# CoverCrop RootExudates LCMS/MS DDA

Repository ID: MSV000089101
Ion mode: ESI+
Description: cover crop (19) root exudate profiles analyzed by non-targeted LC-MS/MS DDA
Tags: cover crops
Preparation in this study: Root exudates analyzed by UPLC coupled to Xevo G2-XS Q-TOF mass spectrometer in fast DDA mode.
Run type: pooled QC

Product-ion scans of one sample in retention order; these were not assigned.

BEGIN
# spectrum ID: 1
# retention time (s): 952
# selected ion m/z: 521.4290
m/z | Abundance
114.0531 | 0.80
237.1764 | 0.72
246.0810 | 0.72
339.9608 | 1.00
341.0368 | 0.80
353.1964 | 0.80
521.4310 | 0.67
END

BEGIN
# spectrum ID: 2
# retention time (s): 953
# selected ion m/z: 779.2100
m/z | Abundance
371.0697 | 0.05
442.3346 | 0.04
498.5916 | 0.12
540.8480 | 0.04
566.2870 | 0.09
625.9055 | 0.05
631.4974 | 0.05
667.0468 | 0.05
729.4821 | 0.06
745.5836 | 0.06
779.2090 | 1.00
END

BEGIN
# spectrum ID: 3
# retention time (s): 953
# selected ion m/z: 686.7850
m/z | Abundance
89.0635 | 0.40
177.1165 | 1.00
235.0284 | 0.74
281.2435 | 0.38
402.3398 | 0.38
416.0300 | 0.38
438.3000 | 0.72
441.4672 | 0.49
519.1608 | 0.43
597.6075 | 0.66
627.5226 | 0.38
643.2173 | 0.98
660.3534 | 0.38
670.0461 | 0.51
END

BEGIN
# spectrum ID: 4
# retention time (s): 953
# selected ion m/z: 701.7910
m/z | Abundance
145.1276 | 0.75
226.9498 | 0.56
244.0248 | 0.56
394.2652 | 0.75
397.0801 | 0.62
453.3288 | 0.56
478.3174 | 0.62
503.2844 | 0.91
525.1992 | 1.00
598.9891 | 0.56
618.9722 | 0.56
686.4697 | 0.78
END

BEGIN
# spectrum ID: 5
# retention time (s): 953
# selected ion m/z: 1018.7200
m/z | Abundance
192.9439 | 0.11
690.0703 | 0.14
1018.7179 | 1.00
END

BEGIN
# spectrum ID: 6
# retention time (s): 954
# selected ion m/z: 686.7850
m/z | Abundance
117.0935 | 0.06
133.0677 | 0.06
341.1250 | 0.05
419.0807 | 0.06
469.3680 | 0.06
470.9794 | 0.07
480.9587 | 0.15
495.0908 | 0.06
567.4891 | 0.05
616.4501 | 0.05
641.3737 | 0.07
646.9380 | 0.06
646.9745 | 0.05
658.3621 | 0.05
686.7817 | 1.00
END

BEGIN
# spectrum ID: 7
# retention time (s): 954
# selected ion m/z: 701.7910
m/z | Abundance
107.9660 | 0.34
225.0488 | 0.44
277.1366 | 0.31
472.9836 | 0.31
485.3345 | 0.41
504.3173 | 0.34
620.9610 | 0.32
653.7281 | 0.31
658.5059 | 0.32
661.4892 | 1.00
END

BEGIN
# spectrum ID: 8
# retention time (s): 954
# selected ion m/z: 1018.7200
m/z | Abundance
658.8943 | 0.79
763.9686 | 0.72
836.0566 | 0.69
867.2328 | 1.00
914.6068 | 0.66
989.6790 | 0.86
END

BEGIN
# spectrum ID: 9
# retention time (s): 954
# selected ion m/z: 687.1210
m/z | Abundance
85.0675 | 0.02
101.0609 | 0.03
209.0327 | 0.02
283.1737 | 0.02
322.6995 | 0.02
364.1254 | 0.02
438.3074 | 0.02
453.7036 | 0.02
459.5364 | 0.02
503.2934 | 0.02
543.2171 | 0.02
604.6707 | 0.02
607.5032 | 0.03
611.4363 | 0.02
628.9397 | 0.02
647.7486 | 0.02
663.7772 | 0.02
665.8196 | 0.06
668.7720 | 0.02
681.8740 | 0.03
687.1296 | 1.00
END

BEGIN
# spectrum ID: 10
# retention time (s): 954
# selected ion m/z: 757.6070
m/z | Abundance
184.0845 | 0.04
263.2793 | 0.06
281.0527 | 0.08
282.0474 | 0.03
355.0796 | 0.03
373.3276 | 0.08
421.2896 | 0.03
479.2597 | 0.03
503.1082 | 0.05
504.8425 | 0.05
509.0996 | 0.03
524.1604 | 0.03
597.5146 | 0.03
623.5475 | 0.04
659.9370 | 0.04
676.9238 | 0.03
715.0794 | 0.05
723.8462 | 0.04
757.6168 | 1.00
END

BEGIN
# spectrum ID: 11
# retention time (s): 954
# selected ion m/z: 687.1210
m/z | Abundance
117.0917 | 0.39
133.0979 | 0.71
186.0555 | 0.40
249.0186 | 0.39
375.2592 | 0.26
386.0944 | 0.25
429.2073 | 0.38
506.9199 | 0.25
660.3887 | 0.25
668.1484 | 1.00
671.6138 | 0.25
681.4788 | 0.36
END

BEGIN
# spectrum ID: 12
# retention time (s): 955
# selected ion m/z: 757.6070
m/z | Abundance
134.0703 | 0.06
147.0760 | 0.09
213.1872 | 0.11
250.9108 | 0.07
270.9561 | 0.07
281.0553 | 0.15
302.2170 | 0.06
311.2957 | 0.06
325.0627 | 0.07
326.9610 | 0.05
415.0498 | 0.06
452.9355 | 0.08
474.9941 | 0.06
503.1038 | 0.07
597.5303 | 0.06
637.5944 | 0.06
661.1741 | 0.23
700.5114 | 0.06
729.3692 | 0.06
757.6151 | 1.00
END

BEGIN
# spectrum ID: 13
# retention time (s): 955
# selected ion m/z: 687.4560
m/z | Abundance
62.0542 | 0.58
123.9403 | 0.33
231.0988 | 0.32
281.2483 | 1.00
391.3185 | 0.49
406.0201 | 0.39
459.2805 | 0.79
459.2992 | 0.51
528.7901 | 0.39
567.2631 | 0.32
573.3715 | 0.35
602.9518 | 0.54
619.4602 | 0.42
641.2888 | 0.33
660.4009 | 0.47
661.4053 | 0.32
671.1897 | 0.32
684.1736 | 0.39
END

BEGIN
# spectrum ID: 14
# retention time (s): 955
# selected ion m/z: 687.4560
m/z | Abundance
101.0549 | 0.49
251.8340 | 0.54
256.1137 | 0.49
256.9094 | 1.00
281.2440 | 0.54
349.2266 | 0.49
464.9799 | 0.59
473.4526 | 0.73
580.9435 | 0.49
609.3970 | 0.65
619.5408 | 0.57
643.5081 | 0.62
654.4644 | 0.65
660.3764 | 0.51
661.3864 | 0.51
END

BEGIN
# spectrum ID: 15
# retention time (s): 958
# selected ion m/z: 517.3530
m/z | Abundance
145.0993 | 0.36
341.0963 | 0.41
463.2689 | 1.00
END

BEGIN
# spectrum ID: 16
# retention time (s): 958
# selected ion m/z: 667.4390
m/z | Abundance
97.0662 | 0.77
156.0525 | 0.77
247.1670 | 0.92
255.1514 | 0.77
379.0656 | 0.88
393.3397 | 0.77
431.0785 | 0.69
496.1676 | 0.69
584.9705 | 1.00
585.9578 | 0.77
END

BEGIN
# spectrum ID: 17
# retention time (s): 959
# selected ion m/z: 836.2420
m/z | Abundance
210.1538 | 0.37
303.1678 | 0.41
311.2945 | 0.37
356.0742 | 1.00
357.0769 | 0.57
414.3120 | 0.59
430.0772 | 0.41
492.0488 | 0.39
507.0941 | 0.45
522.2633 | 0.37
535.3468 | 0.49
537.1779 | 0.37
584.9678 | 0.41
601.2817 | 0.63
662.4407 | 0.37
711.0347 | 0.39
732.0432 | 0.53
755.6818 | 0.39
796.9520 | 0.80
818.0895 | 0.41
END

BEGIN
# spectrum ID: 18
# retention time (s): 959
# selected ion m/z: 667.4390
m/z | Abundance
260.9364 | 0.15
277.2127 | 0.26
363.1681 | 0.24
383.1313 | 0.15
562.9706 | 0.19
667.4347 | 1.00
END

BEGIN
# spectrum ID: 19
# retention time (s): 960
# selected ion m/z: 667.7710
m/z | Abundance
73.0358 | 0.45
211.1437 | 0.41
253.1535 | 0.41
283.2670 | 0.41
307.1862 | 0.45
311.2903 | 0.45
333.2980 | 0.52
385.2163 | 0.45
460.8036 | 1.00
514.1470 | 0.89
555.3733 | 0.57
579.7491 | 0.48
END

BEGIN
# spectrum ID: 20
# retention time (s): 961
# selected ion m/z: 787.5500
m/z | Abundance
125.0653 | 0.51
176.1368 | 0.45
237.1127 | 0.77
270.2449 | 0.43
382.0498 | 0.38
472.3707 | 0.47
496.3333 | 0.64
534.6149 | 0.60
599.5168 | 0.83
650.4983 | 0.43
707.4877 | 1.00
END

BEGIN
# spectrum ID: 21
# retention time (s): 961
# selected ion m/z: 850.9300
m/z | Abundance
113.0567 | 0.35
269.0364 | 0.37
579.1586 | 1.00
595.1614 | 0.50
605.4358 | 0.33
679.4805 | 0.33
692.4684 | 0.56
760.2010 | 0.33
END

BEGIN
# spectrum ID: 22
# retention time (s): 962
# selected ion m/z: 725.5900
m/z | Abundance
311.3559 | 0.05
323.2560 | 0.05
383.2453 | 0.04
442.1338 | 0.04
487.3344 | 0.06
603.9333 | 0.05
619.5056 | 0.05
660.4445 | 0.05
685.4381 | 1.00
686.4353 | 0.04
686.4565 | 0.06
690.1502 | 0.10
704.4537 | 0.05
712.6091 | 0.05
723.4839 | 0.06
725.5820 | 0.13
END

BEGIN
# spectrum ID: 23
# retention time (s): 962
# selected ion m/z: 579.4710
m/z | Abundance
110.1094 | 0.82
169.1222 | 0.53
205.0849 | 1.00
293.0790 | 0.53
325.2466 | 0.47
493.4949 | 0.58
553.3066 | 0.53
561.5585 | 0.61
579.4651 | 0.47
END

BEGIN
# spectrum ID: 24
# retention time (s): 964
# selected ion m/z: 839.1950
m/z | Abundance
81.0298 | 0.40
225.0866 | 0.50
232.1347 | 0.52
247.8343 | 0.36
281.0468 | 0.36
357.0647 | 0.36
374.1067 | 0.40
459.8545 | 0.36
499.1267 | 0.50
543.3729 | 0.36
568.9788 | 0.40
641.9225 | 0.42
687.4500 | 0.80
698.2285 | 0.78
740.9119 | 0.38
755.3416 | 0.40
761.7928 | 0.36
771.0367 | 1.00
795.7152 | 0.38
796.5102 | 0.58
830.4728 | 0.42
END

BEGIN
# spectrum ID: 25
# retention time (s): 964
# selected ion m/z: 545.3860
m/z | Abundance
119.0742 | 0.81
133.0842 | 0.23
221.0384 | 0.24
291.9286 | 0.29
330.6857 | 0.32
426.2776 | 0.22
429.2560 | 0.24
443.2714 | 0.23
479.1634 | 0.23
502.3437 | 0.26
545.3825 | 1.00
END

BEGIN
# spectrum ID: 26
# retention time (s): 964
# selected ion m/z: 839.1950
m/z | Abundance
214.1586 | 0.08
255.1565 | 0.08
383.2025 | 0.05
394.1913 | 0.08
421.1509 | 0.05
481.3484 | 0.06
506.0483 | 0.08
521.1994 | 0.06
696.6450 | 0.06
793.7921 | 0.06
799.4391 | 0.07
839.1938 | 1.00
END

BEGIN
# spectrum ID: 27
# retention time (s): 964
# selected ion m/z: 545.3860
m/z | Abundance
220.1406 | 0.43
257.1206 | 0.51
266.1643 | 0.51
316.1626 | 0.43
325.0350 | 0.67
446.3943 | 0.55
464.2996 | 0.45
473.3059 | 0.45
487.4003 | 1.00
END

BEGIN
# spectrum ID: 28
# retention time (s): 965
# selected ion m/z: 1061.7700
m/z | Abundance
153.0441 | 0.51
621.4198 | 0.49
815.1656 | 0.67
816.6081 | 0.95
856.8134 | 0.62
865.2642 | 1.00
886.1844 | 0.51
971.0236 | 0.46
976.8658 | 0.56
980.9835 | 0.62
1005.2359 | 0.49
1019.1833 | 0.54
END

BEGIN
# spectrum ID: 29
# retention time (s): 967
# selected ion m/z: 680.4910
m/z | Abundance
263.1028 | 0.11
328.1273 | 0.13
348.1872 | 0.08
375.2341 | 0.17
403.2486 | 0.12
444.0989 | 0.10
514.5659 | 0.09
527.8502 | 0.09
571.3977 | 0.09
595.2326 | 0.08
634.2737 | 0.10
649.0892 | 0.09
680.5009 | 1.00
END

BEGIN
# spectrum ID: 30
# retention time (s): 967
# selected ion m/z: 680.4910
m/z | Abundance
101.0629 | 1.00
117.0916 | 0.25
217.0376 | 0.30
217.1510 | 0.44
229.0670 | 0.19
283.1682 | 0.22
295.1555 | 0.22
296.1499 | 0.20
342.1809 | 0.31
380.0051 | 0.22
385.2492 | 0.20
442.4525 | 0.21
500.3631 | 0.19
510.9116 | 0.28
527.3633 | 0.23
565.5508 | 0.20
598.9796 | 0.21
607.4014 | 0.21
607.4478 | 0.35
624.4440 | 0.46
632.6317 | 0.25
671.4799 | 0.32
END

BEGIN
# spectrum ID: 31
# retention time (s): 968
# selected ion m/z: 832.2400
m/z | Abundance
81.0316 | 0.02
147.0689 | 0.02
193.8316 | 0.02
208.0359 | 0.03
213.1851 | 0.03
221.0860 | 0.13
221.1034 | 0.03
222.0789 | 0.03
240.0103 | 0.02
260.9597 | 0.05
266.9982 | 0.02
281.0507 | 0.45
282.0558 | 0.04
296.0980 | 0.02
296.1088 | 0.03
299.0642 | 0.03
310.6967 | 0.02
326.9770 | 0.04
341.0172 | 0.02
342.0054 | 0.03
355.0724 | 1.00
356.0763 | 0.30
357.0665 | 0.05
369.1274 | 0.05
416.0370 | 0.05
429.0713 | 0.05
429.0941 | 0.13
430.0922 | 0.08
503.1169 | 0.16
504.1129 | 0.16
504.7097 | 0.02
525.4492 | 0.04
577.1261 | 0.02
705.5024 | 0.02
775.0170 | 0.06
787.4203 | 0.03
END

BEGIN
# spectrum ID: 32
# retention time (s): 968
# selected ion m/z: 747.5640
m/z | Abundance
225.2623 | 0.67
240.8560 | 0.80
283.2709 | 0.67
298.0013 | 0.67
340.3250 | 0.80
450.2803 | 0.70
521.3770 | 0.77
577.1688 | 0.80
692.3085 | 0.60
730.4980 | 1.00
END

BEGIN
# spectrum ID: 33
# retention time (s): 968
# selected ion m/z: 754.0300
m/z | Abundance
261.1499 | 0.81
311.3317 | 0.78
425.9229 | 0.67
442.3216 | 1.00
597.2975 | 0.67
626.9966 | 0.85
633.9254 | 0.74
671.9632 | 0.74
727.2908 | 0.74
END

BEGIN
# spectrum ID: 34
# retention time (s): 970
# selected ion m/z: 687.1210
m/z | Abundance
133.0934 | 0.67
221.1333 | 0.48
374.1186 | 0.60
391.3074 | 0.48
396.9925 | 0.38
428.8049 | 0.58
450.0502 | 0.38
463.2553 | 0.40
480.9028 | 0.44
505.9883 | 0.40
506.3056 | 0.58
533.0895 | 0.83
554.9781 | 1.00
606.0728 | 0.42
626.5457 | 0.62
639.5753 | 0.58
646.7133 | 0.71
652.4248 | 0.98
660.3745 | 0.38
670.8777 | 0.58
671.4981 | 0.50
END

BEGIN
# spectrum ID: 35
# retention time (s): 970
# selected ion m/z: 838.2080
m/z | Abundance
347.9991 | 0.32
356.0667 | 1.00
384.2123 | 0.32
431.0867 | 0.45
726.3824 | 0.50
743.9908 | 0.39
770.5731 | 0.54
787.7773 | 0.50
815.6770 | 0.41
END

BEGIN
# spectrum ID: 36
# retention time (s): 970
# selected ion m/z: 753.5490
m/z | Abundance
105.0665 | 0.28
247.1724 | 0.57
359.1039 | 0.53
392.2426 | 0.25
427.2674 | 0.33
496.8189 | 0.33
566.0844 | 0.25
697.2224 | 0.39
717.5455 | 0.25
725.1794 | 0.46
731.4939 | 1.00
735.6360 | 0.29
736.8104 | 0.33
END

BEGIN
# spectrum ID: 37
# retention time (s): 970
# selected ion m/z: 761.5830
m/z | Abundance
81.0283 | 0.09
124.8351 | 1.00
203.0627 | 0.10
227.1300 | 0.12
247.1617 | 0.09
260.9274 | 0.08
301.1961 | 0.13
325.2146 | 0.08
330.2308 | 0.09
370.1178 | 0.08
380.1965 | 0.08
393.7962 | 0.10
432.1056 | 0.16
460.3183 | 0.09
505.3444 | 0.21
604.4311 | 0.16
711.9705 | 0.11
715.4440 | 0.09
715.5067 | 0.12
739.1960 | 0.11
END

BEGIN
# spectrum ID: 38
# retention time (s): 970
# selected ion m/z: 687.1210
m/z | Abundance
186.1128 | 0.75
206.8911 | 0.75
268.3017 | 0.89
330.8825 | 0.86
386.3436 | 0.64
444.7462 | 0.68
517.3843 | 0.79
528.3830 | 0.75
531.1953 | 1.00
543.1821 | 0.64
604.9625 | 0.64
633.6417 | 0.75
641.9777 | 0.93
670.9390 | 0.71
682.3886 | 0.64
END

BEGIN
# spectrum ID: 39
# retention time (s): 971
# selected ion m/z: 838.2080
m/z | Abundance
103.0819 | 0.39
231.0905 | 0.37
247.0233 | 0.39
354.1690 | 0.41
358.0706 | 0.37
359.0766 | 0.39
360.0832 | 1.00
371.0382 | 0.39
452.9421 | 0.71
490.0738 | 0.45
522.3568 | 0.37
547.2457 | 0.49
607.3669 | 0.49
627.4081 | 0.53
END

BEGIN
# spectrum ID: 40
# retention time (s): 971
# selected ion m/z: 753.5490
m/z | Abundance
209.1170 | 0.47
344.3571 | 0.38
568.1373 | 0.47
657.0471 | 0.30
694.0197 | 0.41
694.3868 | 1.00
712.7270 | 0.77
739.3201 | 0.34
END
